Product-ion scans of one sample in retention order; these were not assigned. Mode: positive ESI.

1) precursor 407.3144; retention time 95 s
top [over 60%]: 407.3190 | mid [5 to 25%]: 57.0737, 83.0910, 116.9712, 151.0688, 165.1097, 175.1154, 177.0922, 195.0355, 213.1256, 245.1509, 249.1481, 371.2960, 389.2126, 389.2849, 389.3127 | low [up to 5%]: 167.0630, 169.1572

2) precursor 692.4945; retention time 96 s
top [over 60%]: 498.3488, 692.4965 | high [25 to 60%]: 497.3460, 589.1732 | mid [5 to 25%]: 184.0719, 478.3322, 496.3438, 496.7862, 675.4742 | low [up to 5%]: 177.1101, 185.0771, 186.0845, 305.2467, 320.9360, 478.2674, 480.3415, 674.4400

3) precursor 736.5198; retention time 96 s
top [over 60%]: 736.5178 | mid [5 to 25%]: 184.0753, 305.2451, 348.3036, 719.4961 | low [up to 5%]: 89.0585, 542.3152, 676.2858, 692.3281

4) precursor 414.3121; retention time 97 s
top [over 60%]: 414.3072 | high [25 to 60%]: 150.0574, 271.1528, 397.2956 | mid [5 to 25%]: 56.0562, 89.0609, 104.0531, 121.0653, 133.0314, 165.0912, 209.1171, 294.1833, 366.3022 | low [up to 5%]: 133.0842, 177.1117, 265.2513, 368.2932, 396.2904

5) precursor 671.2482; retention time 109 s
top [over 60%]: 195.0354 | high [25 to 60%]: 671.2428 | mid [5 to 25%]: 116.9686, 477.2119, 611.3141 | low [up to 5%]: 147.0468, 184.0706, 184.0926, 217.0196

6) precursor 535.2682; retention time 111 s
top [over 60%]: 535.2703 | high [25 to 60%]: 59.0630, 475.2041, 476.2781 | mid [5 to 25%]: 86.0990, 104.1085, 195.0396, 235.0940, 321.0339, 341.2322, 343.1945, 343.2233, 377.0969, 433.1516, 433.2676, 475.1874, 533.6326 | low [up to 5%]: 517.1481

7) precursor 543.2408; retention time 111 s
top [over 60%]: 349.2111 | high [25 to 60%]: 487.1624, 543.2384 | mid [5 to 25%]: 217.0145, 239.0033, 280.9921, 485.2604, 487.1887, 502.1873 | low [up to 5%]: 283.2709, 343.1984, 349.2416, 390.9683, 484.2529

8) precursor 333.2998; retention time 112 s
top [over 60%]: 333.2979 | high [25 to 60%]: 151.0982 | mid [5 to 25%]: 57.0737, 71.0884, 71.1016, 85.1036, 89.0618, 133.0870 | low [up to 5%]: 59.0656, 99.1204, 113.1338, 195.0399, 249.1332

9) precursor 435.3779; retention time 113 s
top [over 60%]: 229.0023 | high [25 to 60%]: 165.0303, 183.0435, 379.1111 | mid [5 to 25%]: 59.0647, 117.0088, 135.0187, 147.0223, 159.0195, 334.1762, 394.2691, 435.3759 | low [up to 5%]: 83.0507, 129.0082, 195.0311, 198.9921, 315.1401, 352.1988

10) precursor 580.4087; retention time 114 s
top [over 60%]: 522.3553 | mid [5 to 25%]: 184.0726, 504.3433, 537.2584, 580.4056 | low [up to 5%]: 104.1077, 439.2840, 440.2492

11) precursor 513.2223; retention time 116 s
top [over 60%]: 513.2214 | mid [5 to 25%]: 232.9814, 319.1934, 457.1519 | low [up to 5%]: 146.8726, 148.8880, 184.0702, 185.0753, 190.9382, 250.9936, 337.2035, 393.1066, 411.1162, 511.5914

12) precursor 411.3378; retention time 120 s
top [over 60%]: 217.0179 | high [25 to 60%]: 411.3389 | mid [5 to 25%]: 165.0898, 295.2195 | low [up to 5%]: 71.0880, 151.0759, 152.0767, 153.0826, 166.0925, 167.0996, 177.0925, 178.0950, 179.0999, 239.1536, 266.1852, 280.1977, 322.2408, 323.2440

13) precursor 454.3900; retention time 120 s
top [over 60%]: 454.3889 | high [25 to 60%]: 409.3282 | mid [5 to 25%]: 265.1758, 391.3505 | low [up to 5%]: 57.0729, 71.0893, 151.0741, 165.0900, 175.1071, 179.1039, 233.1501, 237.1503, 279.1866, 293.2152, 307.2254, 321.2527, 397.3111, 433.7482

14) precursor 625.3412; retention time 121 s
top [over 60%]: 431.3126 | high [25 to 60%]: 217.0179, 625.3443 | low [up to 5%]: 440.3438

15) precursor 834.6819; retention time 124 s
top [over 60%]: 409.3307 | high [25 to 60%]: 834.6802 | mid [5 to 25%]: 426.3558 | low [up to 5%]: 184.0734, 265.1809, 293.2107, 307.2269, 321.2441, 391.3198, 532.3354, 817.6553

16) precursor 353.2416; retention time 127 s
top [over 60%]: 336.2976, 353.2414 | high [25 to 60%]: 232.9829, 293.0017 | mid [5 to 25%]: 67.0560, 95.0864, 109.1063, 146.8703, 148.8904, 195.0309, 195.1724, 209.1883, 223.1694, 224.1708, 270.1113, 318.2863, 335.2924, 335.3116

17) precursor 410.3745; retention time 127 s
top [over 60%]: 369.2104 | high [25 to 60%]: 59.0630, 410.3755 | mid [5 to 25%]: 149.0234 | low [up to 5%]: 132.1020, 165.0974, 261.1462, 368.0400, 393.2280

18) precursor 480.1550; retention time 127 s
top [over 60%]: 223.0626, 281.0500 | high [25 to 60%]: 207.0332, 297.0813, 355.0686, 371.1000, 463.1334 | mid [5 to 25%]: 149.0472, 167.0563, 225.0461, 265.0185, 266.9962, 299.0599, 341.0200, 371.1272, 429.0962, 445.1180, 480.1611

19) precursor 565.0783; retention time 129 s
top [over 60%]: 371.0546 | high [25 to 60%]: 195.0350 | mid [5 to 25%]: 310.9942, 329.0084, 565.0833 | low [up to 5%]: 116.9679, 268.9499, 353.0441

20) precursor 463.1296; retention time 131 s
top [over 60%]: 223.0654, 281.0497 | high [25 to 60%]: 207.0312, 297.0851, 371.1007 | mid [5 to 25%]: 195.0355, 195.0483, 281.0766, 297.0994, 341.0209, 355.0697 | low [up to 5%]: 149.0454

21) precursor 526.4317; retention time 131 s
top [over 60%]: 184.0729 | high [25 to 60%]: 185.0760, 186.0769 | mid [5 to 25%]: 341.3043, 421.2706, 508.3036, 508.3600, 509.4016 | low [up to 5%]: 86.0966, 89.0628, 125.0005, 133.0847, 283.2609, 315.2865, 327.2090, 506.3684, 509.4198, 509.4585

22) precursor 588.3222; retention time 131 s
top [over 60%]: 588.3240 | high [25 to 60%]: 433.1501 | mid [5 to 25%]: 100.1138, 195.0334, 528.1639, 530.3830, 532.1254 | low [up to 5%]: 195.0468, 377.0972, 394.0674, 394.2159, 471.2877, 472.0995, 489.2274, 527.1870, 571.2853

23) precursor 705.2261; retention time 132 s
top [over 60%]: 511.1977, 705.2271 | high [25 to 60%]: 217.0174 | mid [5 to 25%]: 455.1356 | low [up to 5%]: 511.3292, 649.1681

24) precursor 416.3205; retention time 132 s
top [over 60%]: 150.0578, 416.3205 | high [25 to 60%]: 296.1970, 368.3189 | mid [5 to 25%]: 104.0538, 133.0318, 222.1225, 283.2636, 295.1922, 297.2794, 303.0843, 314.2057, 328.2281, 356.2232, 398.3069 | low [up to 5%]: 56.0526, 356.2448, 375.2296

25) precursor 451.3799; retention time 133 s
top [over 60%]: 434.1583, 451.3769 | mid [5 to 25%]: 59.0628, 151.0750, 165.0917, 177.0898, 191.1034, 279.1937, 307.2264, 321.0284, 321.2420, 373.3102, 378.0960, 391.3097, 391.3258, 392.2863, 409.3325, 433.1573

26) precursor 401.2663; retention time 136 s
top [over 60%]: 401.2637 | mid [5 to 25%]: 289.0658, 300.1942, 360.1938 | low [up to 5%]: 109.0644, 141.0595, 189.0191, 281.2119, 299.2094, 301.1348, 319.1599, 341.1747, 341.2471, 342.2033, 359.2333, 360.1829, 360.2259

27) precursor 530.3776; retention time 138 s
top [over 60%]: 489.2234, 530.3716 | high [25 to 60%]: 232.9830, 471.2959 | mid [5 to 25%]: 507.2377 | low [up to 5%]: 146.8728, 148.8899, 250.9907, 341.3011

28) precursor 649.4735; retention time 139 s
top [over 60%]: 319.1939, 649.4695 | high [25 to 60%]: 393.2302 | mid [5 to 25%]: 337.2116, 589.3847, 608.4097, 647.3351 | low [up to 5%]: 184.0713

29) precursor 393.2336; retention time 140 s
top [over 60%]: 149.0234 | high [25 to 60%]: 376.2586 | mid [5 to 25%]: 167.0337, 184.0697, 195.0352, 309.1573, 310.1717, 311.1717, 333.3267, 375.3289 | low [up to 5%]: 71.0889, 113.1390, 217.0186, 261.1489, 279.1641, 311.1870, 333.2079, 352.2006

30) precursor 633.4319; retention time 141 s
top [over 60%]: 573.4161 | mid [5 to 25%]: 184.0712, 295.2018, 377.2067, 536.3520, 546.3320, 551.4407, 556.1622, 573.2875, 573.4468, 616.1679 | low [up to 5%]: 104.1104, 370.2242, 474.3576, 498.1454, 571.1785, 574.3157, 592.3987

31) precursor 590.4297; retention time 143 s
top [over 60%]: 341.2699, 555.3921, 590.4358 | high [25 to 60%]: 301.1998, 301.2139, 341.2957, 429.2484, 573.4070 | mid [5 to 25%]: 201.1205, 215.1283, 255.1964, 310.3138, 390.2820, 415.2279, 429.2757, 449.3252, 449.3857, 573.3892

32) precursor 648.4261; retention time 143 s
top [over 60%]: 648.4260 | high [25 to 60%]: 184.0746 | mid [5 to 25%]: 507.3819 | low [up to 5%]: 104.1111, 454.3858, 506.3694, 543.3372, 588.2719, 588.2873, 646.3563

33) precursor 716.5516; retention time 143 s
top [over 60%]: 716.5515 | mid [5 to 25%]: 184.0749, 524.3670, 657.4077, 699.5209, 699.5562 | low [up to 5%]: 89.0628, 133.0860, 285.2793, 329.3084, 459.2791, 655.4831, 697.3436, 698.4448

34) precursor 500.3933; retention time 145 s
top [over 60%]: 325.3083, 500.3927 | high [25 to 60%]: 176.0941, 241.2149 | mid [5 to 25%]: 71.0889, 95.0871, 139.1169, 141.1667, 163.1456, 167.1423, 185.1500, 199.1704, 251.2375, 289.2956, 307.3008, 342.3358 | low [up to 5%]: 129.0912, 441.7759

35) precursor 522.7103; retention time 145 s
top [over 60%]: 184.0706, 459.2188 | high [25 to 60%]: 500.8045, 506.3546 | mid [5 to 25%]: 86.0964

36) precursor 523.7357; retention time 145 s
top [over 60%]: 184.0716, 506.3612 | mid [5 to 25%]: 104.1091, 341.3096, 506.3845 | low [up to 5%]: 166.0844, 447.2854

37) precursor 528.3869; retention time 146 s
top [over 60%]: 184.0730, 528.3800 | mid [5 to 25%]: 104.1083, 125.0003, 166.0597, 185.0764, 186.0784, 341.3040, 506.3575 | low [up to 5%]: 163.0182, 187.0810, 258.1270, 283.2628, 284.2896, 285.2729, 510.3727, 524.3655, 524.3837

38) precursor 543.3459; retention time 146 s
top [over 60%]: 543.3447 | mid [5 to 25%]: 104.1079, 506.3609, 513.8063 | low [up to 5%]: 162.9474, 240.1016, 260.9244, 316.9498, 323.2260, 341.3052, 346.0100, 447.2178, 447.2856, 459.2185, 506.2905, 513.8390, 541.6161, 541.6421

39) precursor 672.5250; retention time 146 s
top [over 60%]: 672.5250 | mid [5 to 25%]: 133.0844, 489.3546, 489.3735, 613.3430, 655.4932 | low [up to 5%]: 89.0646, 177.1103, 184.0752, 195.0403, 329.3067, 613.3633, 655.3363, 655.5253

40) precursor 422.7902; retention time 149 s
top [over 60%]: 321.2106 | high [25 to 60%]: 422.7914 | mid [5 to 25%]: 184.0729, 240.1001, 322.2156, 323.2258, 339.2202 | low [up to 5%]: 104.1084, 112.9914, 162.9471, 192.9577, 208.0045, 296.0560, 381.2308

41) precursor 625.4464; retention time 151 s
top [over 60%]: 625.4460 | mid [5 to 25%]: 565.2519 | low [up to 5%]: 104.1082, 185.0815, 232.9800, 295.0974, 371.2324, 426.2969, 440.3441, 459.2093, 484.3609, 510.7556, 510.7706, 590.2000, 607.3885, 607.4556, 623.4550, 623.4902

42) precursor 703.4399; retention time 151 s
top [over 60%]: 703.4380 | mid [5 to 25%]: 371.2243, 509.3919, 659.4236, 685.4521 | low [up to 5%]: 184.0732, 321.2159, 371.2478, 491.3931, 509.3100, 518.3911, 520.3746, 562.3122, 642.1639, 643.2994, 643.3565, 644.3649, 685.4065

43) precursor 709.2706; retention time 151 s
top [over 60%]: 427.0112, 709.2692 | mid [5 to 25%]: 232.9829, 324.9048, 445.0231 | low [up to 5%]: 146.8730, 526.3619, 650.3436

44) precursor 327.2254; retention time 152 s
top [over 60%]: 327.2279 | mid [5 to 25%]: 62.0626, 309.2977 | low [up to 5%]: 59.0609, 81.0734, 152.0599, 202.0731, 203.0910, 215.0213, 285.1655, 309.2122, 309.2863, 310.2909, 310.3023

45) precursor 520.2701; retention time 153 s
top [over 60%]: 520.2727 | high [25 to 60%]: 377.0930, 459.2169, 503.2319 | mid [5 to 25%]: 321.0279, 433.1539, 477.2293, 479.1980 | low [up to 5%]: 136.9362, 147.0198, 161.9605, 192.9556, 195.0393, 241.0647, 323.2247, 403.2002, 433.1440, 479.2269

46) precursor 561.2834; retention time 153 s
top [over 60%]: 561.2909 | high [25 to 60%]: 459.2204, 520.2725 | mid [5 to 25%]: 59.0637, 477.2190 | low [up to 5%]: 116.9708, 136.9330, 184.0735, 192.9541, 367.2468, 459.2502, 479.2177, 501.2699, 502.2891, 559.5165

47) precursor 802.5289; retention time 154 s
top [over 60%]: 802.5265 | high [25 to 60%]: 459.2166, 520.2687, 741.4797 | mid [5 to 25%]: 283.2618, 784.4605 | low [up to 5%]: 133.0904, 464.2592, 477.2253, 477.2402, 520.3077, 538.2837, 608.3789, 741.5295, 742.4457, 742.4728, 784.4949, 784.6104

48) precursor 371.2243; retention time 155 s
top [over 60%]: 371.2254 | mid [5 to 25%]: 116.9682, 195.0357, 329.0074 | low [up to 5%]: 73.0467, 88.9365, 110.9754, 152.9894, 193.0499, 220.0797, 221.0820, 232.9811, 233.1081, 234.9532, 268.9500, 310.9989, 353.0382, 355.0698

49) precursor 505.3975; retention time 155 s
top [over 60%]: 505.4013 | high [25 to 60%]: 447.3441 | mid [5 to 25%]: 59.0645, 444.2582, 447.3638, 462.2724 | low [up to 5%]: 181.0482, 323.0318, 342.3056, 379.0939, 461.2654, 462.2975

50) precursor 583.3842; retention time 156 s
top [over 60%]: 219.1737 | high [25 to 60%]: 583.3849 | mid [5 to 25%]: 195.0360, 371.0522, 479.2366, 527.1893 | low [up to 5%]: 389.0645, 470.1232, 477.2297, 507.3603, 520.2701, 525.3737, 526.1778, 566.3461

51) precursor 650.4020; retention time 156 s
top [over 60%]: 184.0737, 525.1807, 581.2424 | high [25 to 60%]: 337.0223, 393.0874, 469.1169 | mid [5 to 25%]: 147.1190, 239.0457, 295.1079, 637.2999 | low [up to 5%]: 124.9962, 163.0205, 283.1100, 335.9517, 643.3274

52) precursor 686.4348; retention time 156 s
top [over 60%]: 581.2402, 686.4333 | high [25 to 60%]: 525.1799, 637.3029 | mid [5 to 25%]: 184.0720, 337.0247, 393.0862, 469.1173, 503.3375, 626.4509, 627.3305, 644.3063, 645.3148, 645.3425 | low [up to 5%]: 147.1182, 413.0555, 645.2842, 656.2792

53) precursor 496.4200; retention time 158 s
top [over 60%]: 479.3929, 496.4160 | high [25 to 60%]: 478.3832 | mid [5 to 25%]: 89.0616, 133.0874, 177.1118, 184.0746, 283.1762, 285.2750, 355.3234, 418.3635, 431.3481, 443.3545, 460.3804, 461.3652, 478.3284 | low [up to 5%]: 329.3018, 442.3801

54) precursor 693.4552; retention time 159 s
top [over 60%]: 693.4529 | mid [5 to 25%]: 505.3511, 581.2488 | low [up to 5%]: 59.0661, 184.0711, 525.1786, 581.2043, 633.1907, 637.3149

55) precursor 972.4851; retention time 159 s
top [over 60%]: 637.3047 | high [25 to 60%]: 654.3312 | mid [5 to 25%]: 581.2419, 972.4817

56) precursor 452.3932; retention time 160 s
top [over 60%]: 435.3701, 452.3928 | mid [5 to 25%]: 89.0609, 133.0866, 239.1489, 258.2749, 435.3978 | low [up to 5%]: 177.1191, 195.0349, 251.0480, 341.0158

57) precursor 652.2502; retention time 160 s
top [over 60%]: 184.0748, 467.3667 | high [25 to 60%]: 197.0940, 637.2933

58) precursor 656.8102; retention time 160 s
top [over 60%]: 637.3044, 639.3097 | high [25 to 60%]: 581.2438, 583.2489 | mid [5 to 25%]: 525.1855, 526.1862, 527.1864, 582.2444, 654.3325, 656.8074 | low [up to 5%]: 337.0232, 338.0251, 393.0836, 469.1213, 638.3075, 640.3058, 648.2972

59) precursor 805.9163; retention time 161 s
top [over 60%]: 637.3045, 797.4084, 805.9149 | high [25 to 60%]: 581.2390, 656.2830 | mid [5 to 25%]: 393.0837, 525.1676, 637.3389, 735.2631, 769.3738, 797.4479 | low [up to 5%]: 581.2681, 656.3163, 735.2967

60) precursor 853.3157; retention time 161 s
top [over 60%]: 659.2878, 853.3144 | high [25 to 60%]: 217.0177 | low [up to 5%]: 638.2986, 793.2899

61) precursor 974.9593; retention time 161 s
top [over 60%]: 637.3052, 659.2862, 974.9506 | mid [5 to 25%]: 581.2409, 638.3093, 639.3152, 654.3297 | low [up to 5%]: 525.1824, 640.3116, 966.4432

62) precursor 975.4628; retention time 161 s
top [over 60%]: 637.3043, 659.2859, 975.4551 | high [25 to 60%]: 638.3092, 660.2905 | mid [5 to 25%]: 581.2418, 582.2444, 654.3292, 655.3360 | low [up to 5%]: 635.2800, 639.3077, 640.3184, 966.9442

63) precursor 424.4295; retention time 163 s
top [over 60%]: 424.4265 | high [25 to 60%]: 308.2955 | mid [5 to 25%]: 149.0223, 336.3256, 353.3513, 406.3409 | low [up to 5%]: 57.0746, 72.0831, 145.1093, 230.2443, 323.2080, 364.2625, 379.3645, 407.3518

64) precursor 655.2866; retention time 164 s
top [over 60%]: 638.3091 | high [25 to 60%]: 582.2465 | mid [5 to 25%]: 526.1835, 581.2418 | low [up to 5%]: 525.1790, 637.3057

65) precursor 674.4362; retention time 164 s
top [over 60%]: 674.4371 | mid [5 to 25%]: 184.0739, 582.2496 | low [up to 5%]: 470.1184, 480.3559, 480.4048, 483.3768, 489.3513, 525.1729, 526.1841, 533.3884, 581.2429, 614.2015, 616.1741, 637.2940, 638.3060, 639.4628, 672.3044

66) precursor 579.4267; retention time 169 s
top [over 60%]: 579.4269 | mid [5 to 25%]: 133.0871, 324.3281, 385.3817, 519.2421, 570.9138 | low [up to 5%]: 85.0981, 89.0606, 177.1137, 221.1369, 273.0973, 309.1917, 385.2048, 385.2196, 397.2413, 450.2801, 458.1991, 458.7837

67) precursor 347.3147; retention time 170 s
top [over 60%]: 347.3147 | mid [5 to 25%]: 116.9739, 151.0964, 153.1033, 153.1438, 195.0365 | low [up to 5%]: 89.0582, 133.0872

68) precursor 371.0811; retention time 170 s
top [over 60%]: 195.0349 | high [25 to 60%]: 116.9683 | mid [5 to 25%]: 134.9789, 252.9556, 266.9974, 268.9490, 310.9961, 329.0089 | low [up to 5%]: 114.9513, 118.9883, 152.9891, 159.0151, 203.0779, 232.9863, 286.9618, 295.0064, 329.0335, 353.0417

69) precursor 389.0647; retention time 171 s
top [over 60%]: 195.0364 | high [25 to 60%]: 116.9688 | mid [5 to 25%]: 371.0546, 389.0652 | low [up to 5%]: 134.9786, 152.9894

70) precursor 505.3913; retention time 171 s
top [over 60%]: 116.9686, 505.3945 | high [25 to 60%]: 195.0364, 444.2339, 445.3629, 487.3773 | mid [5 to 25%]: 59.0626, 161.9623, 165.0909, 203.1070, 399.3229, 427.3481, 445.3864, 447.3522, 487.3433 | low [up to 5%]: 79.0596, 81.0734, 177.0879

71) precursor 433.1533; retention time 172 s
top [over 60%]: 321.0295, 377.0932, 433.1574 | high [25 to 60%]: 195.0330 | mid [5 to 25%]: 239.0054, 311.2912

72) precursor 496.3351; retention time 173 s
top [over 60%]: 496.3382 | mid [5 to 25%]: 184.0724, 355.3233, 478.3303, 478.3704, 478.3889 | low [up to 5%]: 104.1101, 151.0768, 195.0328, 205.1162, 375.9960, 461.3602

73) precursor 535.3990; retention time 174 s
top [over 60%]: 535.3994 | high [25 to 60%]: 526.8870 | mid [5 to 25%]: 89.0604, 133.0839, 195.0358, 406.2438 | low [up to 5%]: 59.0758, 71.0856, 89.0772, 177.1112, 221.1381, 313.3196, 391.3746, 406.2577, 419.3741, 475.2840, 475.3040

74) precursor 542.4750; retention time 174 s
top [over 60%]: 542.4775 | mid [5 to 25%]: 187.1313, 311.2957, 443.2271, 504.2787, 507.3752 | low [up to 5%]: 57.0738, 235.0244, 465.3814, 525.3449

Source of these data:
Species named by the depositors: Homo sapiens/Rattus norvegicus
Method: QTOF positive mode
Data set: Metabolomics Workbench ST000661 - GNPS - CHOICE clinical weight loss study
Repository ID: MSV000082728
